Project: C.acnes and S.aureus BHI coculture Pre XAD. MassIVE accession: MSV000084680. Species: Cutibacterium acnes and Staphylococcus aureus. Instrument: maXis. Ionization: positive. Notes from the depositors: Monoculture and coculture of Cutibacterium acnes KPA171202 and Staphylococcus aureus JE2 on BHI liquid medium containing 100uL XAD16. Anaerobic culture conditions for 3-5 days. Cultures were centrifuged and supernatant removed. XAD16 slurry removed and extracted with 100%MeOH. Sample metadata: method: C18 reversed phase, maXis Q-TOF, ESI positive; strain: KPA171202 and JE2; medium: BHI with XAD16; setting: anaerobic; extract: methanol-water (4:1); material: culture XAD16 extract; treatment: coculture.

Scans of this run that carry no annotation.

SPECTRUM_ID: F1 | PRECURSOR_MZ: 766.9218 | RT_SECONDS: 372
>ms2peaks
169.1345 16%
177.1092 7%
197.1295 8%
199.1071 9%
215.1412 8%
227.1010 37%
229.1177 9%
229.1543 20%
245.1175 16%
247.1299 6%
268.2015 6%
310.1382 16%
342.1791 13%
344.1815 100%
345.1827 24%
360.1940 8%
381.2124 29%
382.2093 8%
409.2087 76%
410.2155 14%
452.1904 6%
454.2255 6%
455.2698 19%
456.2740 8%
472.2875 7%
480.2810 16%
486.2728 10%
508.2758 98%
509.2791 38%
583.3231 68%
584.3285 26%
585.3340 6%
607.3451 33%
608.3423 10%
682.3892 10%
683.3940 8%
$$$$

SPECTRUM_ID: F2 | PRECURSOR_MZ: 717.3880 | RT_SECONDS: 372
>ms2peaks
169.1329 10%
197.1289 6%
229.1550 4%
242.1502 3%
245.1134 100%
246.1176 12%
292.1323 3%
296.1958 4%
310.1389 10%
342.1816 6%
343.1810 3%
355.1638 4%
356.1480 3%
373.1725 3%
381.2141 14%
382.2167 4%
395.2646 3%
409.2069 40%
410.2106 8%
427.2721 3%
455.2662 9%
456.2662 5%
472.2907 4%
473.2923 3%
480.2798 10%
481.2836 3%
486.2699 3%
508.2768 46%
509.2809 10%
510.2835 3%
555.3314 5%
583.3233 43%
584.3268 14%
607.3434 15%
608.3481 4%
682.3922 5%
$$$$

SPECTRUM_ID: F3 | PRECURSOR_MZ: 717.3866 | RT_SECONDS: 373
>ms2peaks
148.0608 3%
169.1327 12%
197.1293 4%
226.1546 4%
229.1553 5%
245.1129 100%
246.1159 12%
247.1187 3%
268.2020 4%
292.1281 4%
296.1963 4%
310.1378 13%
342.1812 10%
343.1836 2%
355.1606 2%
358.2131 3%
381.2117 19%
382.2179 3%
409.2075 45%
410.2101 10%
427.2739 3%
455.2640 13%
456.2717 4%
472.2909 7%
480.2801 12%
486.2689 4%
508.2770 40%
509.2803 12%
555.3284 3%
556.3327 3%
583.3239 36%
584.3259 15%
585.3237 3%
607.3453 12%
608.3478 5%
682.3945 6%
$$$$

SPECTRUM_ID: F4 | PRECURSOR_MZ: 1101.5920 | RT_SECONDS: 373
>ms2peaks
227.1042 5%
229.1159 2%
229.1546 3%
230.1161 2%
244.1250 2%
245.1129 6%
247.1325 2%
320.1588 2%
326.2076 2%
342.1768 2%
344.1811 20%
345.1842 4%
409.2484 2%
428.2232 2%
455.2615 3%
472.2404 2%
473.2119 2%
473.2735 10%
474.2779 7%
475.2781 3%
508.2789 2%
583.3240 9%
584.3279 2%
594.3145 4%
638.3597 3%
639.3547 2%
827.4482 2%
891.4829 3%
926.5073 6%
927.5013 2%
933.5466 2%
988.5078 3%
1032.5944 3%
1032.6240 3%
1033.5951 2%
1101.5947 100%
$$$$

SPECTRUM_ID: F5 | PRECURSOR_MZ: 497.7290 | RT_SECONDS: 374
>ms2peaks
116.0714 100%
117.0734 12%
120.0816 21%
136.0748 90%
147.0747 14%
175.0909 11%
177.1124 9%
185.0582 14%
198.0841 19%
210.1357 10%
216.0982 10%
229.1550 29%
230.0801 11%
231.0592 20%
233.1293 48%
233.1648 13%
244.0928 73%
248.0888 18%
261.1205 27%
265.1202 11%
269.0929 18%
276.1332 15%
279.1346 18%
313.1113 19%
314.1068 9%
341.1095 12%
341.1852 9%
346.1414 14%
359.1224 67%
391.1621 11%
395.1631 12%
443.1531 14%
456.1674 11%
461.1808 11%
478.1808 13%
489.1699 14%
$$$$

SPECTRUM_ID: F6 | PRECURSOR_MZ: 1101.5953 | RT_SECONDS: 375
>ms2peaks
116.0650 3%
199.1065 3%
211.1449 5%
215.1457 3%
227.1005 3%
229.1140 4%
229.1491 5%
230.1206 3%
244.1301 3%
245.1134 7%
326.2028 3%
332.1406 5%
337.2252 4%
342.1790 3%
344.1798 18%
345.1873 5%
360.1913 5%
373.1746 3%
409.2301 3%
454.2310 4%
455.2600 3%
472.2376 3%
473.2763 12%
474.2762 6%
583.3219 13%
594.3246 3%
601.2526 3%
609.3519 3%
638.3522 5%
827.4308 6%
892.5050 3%
914.4713 3%
926.5095 7%
988.5019 3%
1099.4850 3%
1101.5916 100%
$$$$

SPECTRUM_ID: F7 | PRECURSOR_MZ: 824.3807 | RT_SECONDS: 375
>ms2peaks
212.1037 28%
213.0880 6%
217.0821 21%
229.1540 100%
230.1564 19%
244.1277 6%
245.1136 5%
247.1078 6%
274.0897 5%
275.1056 5%
284.1201 5%
288.1198 15%
314.1497 7%
344.1857 5%
376.1490 16%
419.1953 5%
440.2502 70%
441.2525 16%
442.2520 4%
445.1675 5%
447.1504 7%
473.1675 26%
474.1713 7%
491.1779 63%
492.1771 19%
498.2004 4%
516.2089 7%
534.2178 25%
535.2215 7%
544.2034 5%
562.2133 38%
563.2151 12%
619.3112 5%
647.3018 18%
648.3105 9%
755.3809 5%
$$$$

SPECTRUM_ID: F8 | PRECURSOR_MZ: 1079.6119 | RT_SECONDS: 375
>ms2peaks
169.1348 2%
195.1141 2%
229.1525 4%
245.1159 4%
342.1802 3%
344.1779 2%
376.2244 3%
381.2121 3%
409.2105 6%
473.2749 100%
474.2788 31%
475.2884 6%
480.2797 2%
508.2774 13%
509.2824 4%
572.3405 4%
573.3444 2%
607.3428 7%
827.4242 3%
$$$$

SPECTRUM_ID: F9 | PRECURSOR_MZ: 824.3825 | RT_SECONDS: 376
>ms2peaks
212.1035 21%
215.1375 5%
217.0810 10%
229.1551 100%
230.1577 9%
245.1146 5%
247.1076 6%
275.1014 9%
284.1248 5%
288.1188 12%
314.1496 5%
343.1977 6%
344.1803 5%
358.1370 6%
360.1946 5%
376.1499 11%
377.1502 4%
419.1971 5%
427.1559 6%
440.2517 61%
441.2513 15%
445.1749 5%
452.1763 4%
473.1673 23%
474.1762 6%
491.1760 60%
492.1816 17%
493.1812 6%
516.2078 7%
534.2203 24%
535.2205 8%
553.3317 5%
562.2158 34%
563.2123 12%
647.3045 15%
648.3054 4%
$$$$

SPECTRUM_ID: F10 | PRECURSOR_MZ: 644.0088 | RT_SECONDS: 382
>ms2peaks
116.0705 4%
131.0684 4%
133.0865 18%
136.0763 4%
147.0746 11%
167.0811 68%
177.1116 10%
191.1245 6%
195.0758 100%
196.0790 6%
211.1399 5%
219.1192 4%
229.1543 19%
244.0951 5%
244.1301 9%
245.0742 5%
253.1671 4%
259.1427 4%
262.1053 25%
263.1112 4%
263.1396 5%
289.1287 6%
289.1623 5%
303.1488 4%
317.1234 7%
337.2237 4%
353.1621 14%
354.1636 9%
367.1206 6%
381.1562 19%
382.1547 6%
496.1826 11%
497.1885 5%
641.2305 19%
642.2371 7%
644.0085 14%
$$$$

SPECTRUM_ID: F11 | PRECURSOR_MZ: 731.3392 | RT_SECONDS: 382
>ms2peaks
133.0844 10%
147.1013 9%
175.1116 10%
177.1135 10%
195.0780 10%
199.1069 10%
203.1044 10%
212.1012 29%
215.1418 12%
217.1317 8%
227.1010 9%
229.1559 100%
230.1133 17%
230.1553 32%
244.1284 12%
245.1132 83%
246.1143 9%
338.1719 10%
342.1767 10%
344.1779 19%
373.1696 10%
376.1388 16%
376.1918 8%
409.2065 9%
437.2039 28%
440.2452 18%
441.2600 8%
455.2660 19%
472.2929 11%
516.2022 9%
534.2188 33%
536.2682 19%
555.3139 8%
583.3114 17%
584.3310 12%
635.3391 8%
$$$$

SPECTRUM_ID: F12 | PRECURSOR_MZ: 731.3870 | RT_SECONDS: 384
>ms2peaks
169.1304 10%
183.1484 6%
195.1164 7%
199.1105 7%
212.1052 20%
215.1401 12%
227.1004 7%
229.1183 6%
229.1541 61%
230.1120 10%
244.1314 15%
245.1120 100%
246.1160 16%
263.1040 8%
292.1017 6%
326.1670 7%
338.1336 15%
343.1961 10%
344.1807 13%
355.1525 8%
409.2117 16%
428.2146 7%
437.2035 40%
438.2108 9%
440.2483 19%
441.2538 8%
455.2654 21%
473.2832 11%
508.2742 9%
534.2113 8%
536.2723 33%
537.2797 9%
555.3277 7%
583.3240 47%
585.3207 7%
635.3237 10%
$$$$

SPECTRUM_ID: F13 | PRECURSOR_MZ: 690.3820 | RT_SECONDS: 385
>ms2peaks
126.0567 4%
133.0862 6%
177.1130 8%
183.1138 4%
183.1475 6%
185.0910 4%
187.1097 4%
197.1275 7%
211.1418 6%
212.1036 8%
221.1409 7%
227.0646 11%
229.1530 38%
230.1583 4%
244.1278 7%
245.1134 100%
246.1196 9%
270.1094 4%
314.1915 6%
342.1816 12%
343.1908 4%
344.1786 4%
353.2314 6%
355.1625 4%
360.1967 4%
406.1971 16%
409.2437 6%
427.2675 13%
440.2491 9%
455.2622 10%
486.2675 6%
535.2221 5%
583.3230 23%
584.3257 7%
638.3502 11%
687.3773 4%
$$$$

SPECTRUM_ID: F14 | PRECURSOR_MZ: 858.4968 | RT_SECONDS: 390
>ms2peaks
133.0859 3%
134.0900 3%
143.1067 4%
204.0908 3%
213.1244 3%
215.1364 3%
217.1220 4%
229.1542 9%
230.1160 6%
244.1277 8%
245.1206 5%
255.1144 4%
274.0873 3%
279.1653 4%
283.1075 9%
302.1470 4%
308.1572 3%
308.1949 5%
342.1812 3%
343.1797 3%
360.1906 9%
376.2308 4%
380.1587 3%
406.2018 5%
409.2426 4%
473.2748 100%
474.2780 26%
475.2669 3%
537.3052 3%
547.2694 4%
551.2435 11%
572.3425 4%
583.3320 4%
638.3478 7%
639.3759 3%
848.4393 4%
$$$$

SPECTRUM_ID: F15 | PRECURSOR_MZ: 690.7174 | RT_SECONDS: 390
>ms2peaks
116.0710 10%
120.0790 8%
129.0890 9%
133.0873 24%
167.0792 7%
173.1143 6%
175.0953 7%
177.1108 12%
191.1303 12%
199.0970 7%
227.0680 32%
229.1530 100%
230.1111 12%
230.1540 8%
232.1331 9%
244.1268 8%
245.1140 70%
246.1153 9%
283.1784 6%
298.1004 11%
308.2024 7%
326.2079 6%
331.1941 7%
342.1772 14%
360.1883 8%
373.1710 6%
406.1908 9%
440.2486 14%
441.2552 6%
455.2644 9%
534.2190 12%
583.3216 12%
584.3270 8%
620.3362 7%
621.3291 7%
638.3474 17%
$$$$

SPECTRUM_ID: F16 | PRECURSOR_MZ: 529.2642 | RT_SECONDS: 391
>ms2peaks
130.0655 7%
133.0865 4%
177.1096 2%
183.1529 2%
227.1177 100%
228.1201 15%
229.1554 15%
230.1566 3%
255.1127 100%
256.1150 12%
257.1143 2%
283.1075 22%
284.1105 6%
$$$$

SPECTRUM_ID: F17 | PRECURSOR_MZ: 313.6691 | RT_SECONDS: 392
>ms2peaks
116.0717 9%
130.0868 2%
167.0667 3%
178.0605 7%
185.1571 2%
188.0690 2%
205.0708 3%
206.0560 24%
207.0590 4%
217.0766 2%
255.1242 2%
266.1342 2%
273.1348 100%
274.1380 12%
301.1307 13%
302.1415 2%
$$$$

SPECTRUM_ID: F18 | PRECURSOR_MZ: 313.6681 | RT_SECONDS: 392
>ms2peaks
116.0701 16%
154.0870 2%
178.0625 11%
183.1542 4%
185.1064 2%
205.0676 3%
206.0549 34%
207.0638 3%
217.0716 3%
227.1262 4%
228.1234 2%
231.1219 5%
269.1898 2%
273.1347 100%
274.1357 17%
295.1166 2%
301.1291 14%
302.1350 5%
$$$$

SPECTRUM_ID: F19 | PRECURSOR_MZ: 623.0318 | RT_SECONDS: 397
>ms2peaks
133.0871 5%
183.1480 7%
211.1425 4%
245.9364 4%
267.9408 4%
269.9348 5%
273.1337 11%
287.9477 4%
289.9440 6%
290.9306 4%
291.9387 4%
301.1285 5%
329.9570 4%
331.9525 14%
333.9500 4%
349.9618 4%
351.9579 12%
391.9753 5%
393.9694 28%
395.9684 5%
411.9834 4%
413.9781 15%
415.9706 14%
416.9576 4%
455.9869 21%
457.9815 6%
475.9932 25%
477.9880 41%
478.9928 5%
540.0052 100%
541.0120 14%
558.0148 34%
559.0191 5%
623.0308 100%
$$$$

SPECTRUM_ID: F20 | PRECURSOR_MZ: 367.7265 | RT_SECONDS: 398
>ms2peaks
111.0819 3%
112.1110 3%
115.0864 3%
130.0490 9%
133.0611 4%
140.1237 3%
147.0758 9%
154.1215 100%
155.1278 6%
168.1376 4%
169.1335 9%
170.0598 4%
182.1160 62%
196.1376 5%
197.1252 3%
205.0944 3%
207.1490 3%
208.1161 6%
211.1397 4%
224.0821 5%
227.1040 14%
227.1490 4%
229.1012 3%
233.0840 3%
237.1219 4%
244.1293 27%
251.1467 3%
267.2052 29%
268.1536 3%
268.2084 6%
295.2021 42%
296.2089 6%
322.1667 3%
323.1559 4%
323.1982 3%
365.1928 3%
$$$$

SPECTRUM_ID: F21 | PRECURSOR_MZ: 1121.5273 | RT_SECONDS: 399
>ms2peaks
126.0578 2%
155.0811 2%
199.1097 2%
229.1173 2%
229.1565 2%
230.1128 2%
244.1269 2%
245.1178 2%
337.2229 4%
342.1868 2%
344.1826 2%
359.1599 2%
365.2144 4%
376.1869 2%
441.2604 2%
491.2435 2%
544.2133 2%
565.2900 2%
583.3264 5%
584.2003 2%
584.3335 3%
589.2716 2%
594.3185 12%
594.3640 2%
595.3306 4%
596.3299 2%
617.3278 2%
648.3091 3%
827.4172 2%
861.4185 2%
908.3842 2%
1007.4916 3%
1104.4874 9%
1105.4932 6%
1106.4856 2%
1121.5276 100%
$$$$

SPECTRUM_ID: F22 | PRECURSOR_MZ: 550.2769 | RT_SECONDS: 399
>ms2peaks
101.0608 6%
103.0764 4%
124.0788 5%
131.0711 5%
131.0890 4%
133.0858 41%
147.1008 14%
155.0798 16%
173.1161 4%
175.0974 8%
177.1120 35%
183.1473 26%
184.1551 5%
199.0966 5%
211.1445 4%
213.0882 12%
217.1284 10%
229.1524 5%
230.1137 100%
231.1158 7%
235.1505 9%
240.1735 15%
245.1294 5%
252.1327 19%
265.1674 5%
287.1460 5%
337.2234 49%
338.2240 9%
359.1587 28%
360.1595 11%
365.2173 18%
366.2174 13%
375.2053 4%
399.2089 5%
421.2447 7%
434.2415 5%
$$$$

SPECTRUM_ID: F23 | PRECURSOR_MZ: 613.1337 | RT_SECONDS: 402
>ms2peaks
102.0675 9%
115.0739 7%
124.0810 11%
129.0925 18%
131.0909 21%
133.0857 80%
134.0860 11%
147.1024 22%
166.0878 10%
168.1114 11%
173.0967 11%
175.0950 11%
177.1122 100%
178.1092 7%
187.1083 7%
191.1278 29%
195.1086 9%
199.0937 8%
217.1367 7%
219.1262 14%
221.1384 15%
222.1414 7%
229.0926 7%
229.1561 10%
230.1142 9%
235.1505 11%
243.1256 7%
244.1329 7%
265.1713 9%
305.1548 7%
363.2021 9%
407.2222 8%
477.2589 7%
509.2954 9%
523.2938 8%
581.3447 8%
$$$$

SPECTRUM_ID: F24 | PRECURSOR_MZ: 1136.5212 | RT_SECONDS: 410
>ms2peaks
245.1242 8%
284.1248 24%
292.0994 5%
344.1801 6%
369.2181 10%
397.2105 37%
428.1428 7%
496.2715 25%
497.2481 8%
497.2749 10%
498.2414 8%
527.2020 7%
582.3173 8%
610.3158 17%
611.3201 8%
613.3200 5%
625.3132 16%
640.2966 12%
641.3087 5%
694.3355 6%
695.3389 8%
709.3825 18%
710.3854 8%
745.3870 5%
779.3606 7%
825.4327 35%
826.4404 27%
838.4189 5%
838.4597 5%
907.4621 6%
923.4110 79%
924.4148 37%
925.4203 8%
1038.5504 11%
1039.5322 10%
1136.5200 100%
$$$$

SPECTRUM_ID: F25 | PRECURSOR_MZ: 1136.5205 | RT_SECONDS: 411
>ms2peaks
229.1523 8%
245.1091 8%
284.1223 18%
344.1809 7%
369.2169 11%
397.2061 42%
398.2110 10%
429.2341 7%
468.2851 7%
480.2170 7%
496.2760 30%
497.2252 7%
497.2802 12%
498.2555 7%
527.2009 8%
583.3256 7%
593.2920 8%
610.3186 27%
625.3289 11%
640.3049 12%
641.2919 9%
694.3400 8%
709.3849 29%
710.3931 12%
779.3616 9%
807.4119 7%
825.4296 56%
826.4333 26%
827.4302 9%
838.4230 13%
923.4102 86%
924.4203 48%
925.3992 7%
1038.5515 29%
1039.5385 13%
1136.5256 100%
$$$$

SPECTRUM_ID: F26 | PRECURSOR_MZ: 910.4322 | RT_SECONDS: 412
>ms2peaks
129.0967 5%
133.0841 18%
176.0358 4%
177.1136 10%
187.1091 4%
191.1318 3%
204.0837 3%
215.1385 5%
226.1150 5%
229.1558 13%
230.1113 5%
239.1407 3%
244.1297 7%
248.0798 4%
253.1119 3%
258.1375 3%
274.0944 4%
283.1468 4%
292.1099 3%
296.1913 4%
315.1332 3%
341.1765 3%
344.2051 4%
383.2266 4%
428.2154 3%
473.2686 5%
479.2854 4%
490.1623 5%
603.2665 3%
622.0319 8%
625.3214 3%
649.3411 6%
673.3634 4%
797.3539 17%
798.3489 8%
910.4282 100%
$$$$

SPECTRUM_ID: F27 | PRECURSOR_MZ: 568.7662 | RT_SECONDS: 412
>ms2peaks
127.0850 4%
133.0860 22%
141.1015 8%
147.1013 5%
155.0810 10%
169.0984 14%
173.1264 3%
177.1129 13%
186.1232 100%
187.1261 11%
191.1277 4%
199.0951 4%
201.1241 33%
202.1237 4%
209.1291 3%
214.1177 21%
229.1185 6%
256.1281 5%
266.1496 11%
284.1241 62%
285.1259 10%
299.1016 5%
300.1536 6%
301.1571 4%
312.1551 26%
313.1564 4%
330.1682 11%
369.2120 21%
383.1889 3%
397.2081 37%
398.2091 9%
411.2250 3%
413.2224 4%
429.2332 8%
468.2776 7%
496.2749 13%
$$$$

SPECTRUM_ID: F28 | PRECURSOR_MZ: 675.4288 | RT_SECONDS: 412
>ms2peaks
103.0760 3%
124.0800 3%
129.0905 5%
131.0887 6%
133.0864 39%
146.0921 5%
147.1000 9%
151.0853 4%
153.1016 4%
168.1067 4%
173.0982 4%
173.1161 5%
175.1108 4%
177.1119 25%
180.1065 4%
191.1277 10%
195.1125 6%
197.1267 2%
199.0936 3%
202.1177 3%
215.1250 2%
217.1290 3%
221.1378 8%
229.1532 3%
235.1533 7%
239.1402 6%
245.1125 3%
283.1752 4%
345.1898 2%
462.2326 3%
479.2790 2%
545.2908 6%
597.3446 3%
655.3853 3%
656.3256 3%
673.3522 100%
$$$$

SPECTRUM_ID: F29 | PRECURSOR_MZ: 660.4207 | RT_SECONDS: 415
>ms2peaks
101.0602 5%
102.0687 8%
129.0934 7%
131.0871 6%
133.0866 59%
134.0914 5%
146.0933 13%
147.1009 14%
153.0979 7%
173.0962 6%
173.1164 4%
175.1103 6%
177.1121 42%
187.1100 5%
188.1006 5%
191.1283 13%
195.1134 5%
199.0928 14%
213.1082 5%
216.1314 5%
221.1378 9%
229.1528 5%
235.1554 6%
239.1414 5%
244.1289 8%
245.1110 100%
246.1156 8%
249.1661 4%
253.1563 5%
267.1346 28%
389.2091 5%
414.2034 6%
465.2682 7%
509.2923 5%
523.3013 5%
597.3461 6%
$$$$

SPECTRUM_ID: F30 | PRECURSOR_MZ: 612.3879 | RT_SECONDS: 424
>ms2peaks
101.0615 10%
102.0675 13%
103.0755 8%
124.0810 8%
129.0888 9%
131.0898 15%
133.0855 100%
134.0878 8%
138.0953 15%
146.0932 9%
147.1006 32%
153.1012 14%
173.0994 17%
173.1156 16%
175.1161 15%
177.1119 81%
180.1061 19%
187.1146 13%
191.1279 27%
193.1150 10%
197.1289 8%
199.0956 11%
202.1169 9%
205.1429 14%
209.1266 10%
221.1375 12%
229.1508 8%
235.1560 14%
239.1445 8%
421.2428 9%
435.2522 8%
465.2731 8%
523.3084 8%
553.3214 8%
567.3307 8%
581.3499 9%
$$$$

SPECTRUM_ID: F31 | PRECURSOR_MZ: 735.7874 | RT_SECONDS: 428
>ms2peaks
103.0735 9%
129.0890 16%
131.0909 11%
133.0866 100%
147.1003 25%
153.1007 15%
158.0938 10%
166.0896 9%
168.1047 12%
177.1138 82%
178.1144 16%
180.1060 11%
182.1224 10%
187.1126 19%
191.1327 25%
195.1082 10%
199.0951 19%
202.1184 11%
208.1191 9%
209.1323 14%
215.1275 14%
219.1618 9%
221.1405 30%
229.1550 18%
230.1149 9%
235.1554 14%
239.1476 11%
244.1355 9%
253.1514 9%
297.1885 14%
341.1863 9%
523.3093 9%
537.3246 11%
641.3726 11%
669.3905 14%
683.4246 10%
$$$$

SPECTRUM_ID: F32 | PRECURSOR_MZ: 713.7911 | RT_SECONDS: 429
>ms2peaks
101.0605 19%
102.0686 6%
103.0737 6%
120.0816 6%
127.0768 10%
129.0918 17%
131.0697 13%
131.0909 10%
133.0851 100%
134.0891 8%
147.1024 39%
153.1056 10%
161.1197 11%
165.1008 6%
171.1018 6%
173.1183 8%
174.1228 7%
177.1115 57%
187.1146 8%
191.1283 28%
192.1295 6%
199.0920 9%
205.1413 7%
209.1343 8%
213.1088 6%
215.1304 8%
217.1314 6%
221.1335 10%
223.1575 7%
229.1537 8%
235.1533 12%
245.1127 7%
246.1455 6%
283.1738 12%
311.2047 7%
669.4023 10%
$$$$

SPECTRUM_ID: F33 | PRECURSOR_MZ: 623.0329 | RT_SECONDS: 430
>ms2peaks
133.0854 11%
177.1124 7%
204.9729 4%
245.9374 4%
287.9462 4%
289.9446 7%
290.9283 7%
329.9594 5%
331.9545 14%
333.9506 4%
351.9608 10%
353.9578 5%
373.9649 4%
393.9708 19%
395.9690 5%
413.9756 14%
415.9723 14%
455.9885 20%
457.9834 6%
475.9945 22%
477.9910 33%
478.9841 3%
540.0087 100%
541.0067 10%
558.0174 32%
559.0230 4%
623.0340 88%
$$$$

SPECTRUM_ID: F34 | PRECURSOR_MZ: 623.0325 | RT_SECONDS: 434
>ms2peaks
133.0861 6%
177.1125 5%
287.9463 5%
289.9436 5%
290.9279 4%
329.9582 4%
331.9547 7%
351.9614 8%
353.9555 5%
393.9712 14%
395.9660 4%
413.9760 13%
415.9688 12%
455.9872 16%
457.9838 5%
475.9917 23%
477.9881 39%
478.9941 4%
540.0049 94%
541.0096 11%
558.0153 35%
559.0159 4%
623.0312 100%
$$$$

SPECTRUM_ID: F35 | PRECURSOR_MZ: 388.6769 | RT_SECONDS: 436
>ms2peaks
116.0340 4%
116.0689 5%
129.0680 12%
136.0746 100%
137.0765 9%
141.0654 4%
156.0852 4%
159.0778 18%
160.0760 6%
185.0901 13%
187.0665 5%
188.1398 4%
193.0966 9%
197.1274 91%
198.1336 13%
203.1034 84%
204.1064 6%
205.1014 4%
207.1126 5%
209.0943 5%
221.0926 10%
225.1223 15%
227.1363 4%
233.1323 9%
244.1277 9%
245.0791 9%
246.1487 5%
248.1417 5%
261.1382 6%
276.1303 4%
284.1235 8%
294.1411 6%
340.1490 10%
350.1292 5%
366.1683 5%
383.1909 12%
$$$$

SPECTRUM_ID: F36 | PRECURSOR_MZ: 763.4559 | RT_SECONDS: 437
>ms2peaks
101.0618 30%
124.0818 13%
129.0980 19%
131.0880 21%
133.0863 100%
134.0889 12%
145.0867 12%
147.1033 25%
161.1165 14%
171.0980 19%
173.1193 21%
175.1092 11%
177.1115 72%
191.1273 41%
202.1203 13%
204.1366 12%
205.1419 34%
221.1413 17%
229.1576 20%
230.1134 11%
235.1514 14%
244.1265 21%
245.1124 12%
302.1552 61%
303.1571 11%
305.1833 20%
330.1483 80%
331.1474 24%
355.2362 18%
357.1371 10%
443.2313 28%
444.2249 11%
463.2696 11%
624.4386 12%
709.3636 14%
760.3154 14%
$$$$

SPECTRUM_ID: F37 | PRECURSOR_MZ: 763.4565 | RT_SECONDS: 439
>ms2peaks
115.0770 16%
129.1029 24%
131.0686 11%
133.0852 95%
147.1026 16%
174.1171 12%
177.1113 47%
178.1101 14%
187.1112 15%
187.1386 13%
191.1301 34%
197.1296 20%
211.1380 11%
229.1536 13%
235.1528 25%
236.1581 13%
242.1510 20%
244.1258 13%
245.1222 11%
247.0720 12%
284.1462 14%
293.1943 11%
302.1521 58%
305.1866 19%
330.1493 100%
331.1499 29%
349.1836 15%
355.2281 11%
443.2357 40%
444.2384 17%
453.1828 22%
473.2858 13%
474.1722 16%
514.2699 13%
580.3088 11%
709.3531 21%
$$$$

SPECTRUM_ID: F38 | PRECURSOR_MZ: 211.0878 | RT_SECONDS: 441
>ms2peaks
115.0574 6%
116.0629 5%
126.0876 5%
138.1289 11%
142.0651 7%
146.9916 5%
153.0459 7%
154.0751 22%
155.0744 6%
167.0670 9%
168.1044 6%
169.0757 81%
170.0765 7%
183.1499 13%
184.0872 5%
185.0714 12%
192.0743 6%
193.0745 78%
194.0761 23%
194.1134 8%
211.0868 100%
$$$$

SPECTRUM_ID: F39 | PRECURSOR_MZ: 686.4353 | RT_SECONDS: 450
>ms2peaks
101.0633 12%
103.0716 11%
129.0923 30%
133.0856 100%
134.0876 15%
143.1105 13%
147.1042 19%
165.0970 11%
173.1189 14%
177.1134 43%
180.1054 17%
188.1006 11%
191.1282 43%
193.1183 12%
202.1160 11%
206.1457 9%
211.1420 23%
219.1186 12%
221.1343 9%
229.1549 32%
230.1579 13%
235.1506 20%
239.1487 14%
244.1284 14%
266.1906 23%
275.1660 12%
279.1446 11%
279.1809 14%
288.1204 9%
326.2038 16%
360.1881 31%
361.1942 13%
473.2713 11%
479.2832 10%
523.3060 10%
683.4241 15%
$$$$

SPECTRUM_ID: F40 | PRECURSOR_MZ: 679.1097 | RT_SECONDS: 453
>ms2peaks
101.0617 14%
117.0964 5%
127.0794 4%
129.0914 7%
131.0717 5%
133.0869 44%
147.0993 8%
172.1108 5%
177.1122 44%
183.1623 5%
189.1060 7%
191.1284 18%
205.1462 15%
213.1108 6%
221.1334 8%
222.1373 5%
229.1552 12%
230.1210 5%
231.1153 6%
235.1562 7%
239.1507 6%
257.1369 6%
263.1799 5%
302.1555 4%
315.1801 5%
363.2010 7%
375.1960 4%
391.2281 6%
403.2271 6%
437.1931 100%
438.2047 14%
479.2772 8%
567.3298 7%
602.2690 5%
669.3998 5%
671.4246 6%
$$$$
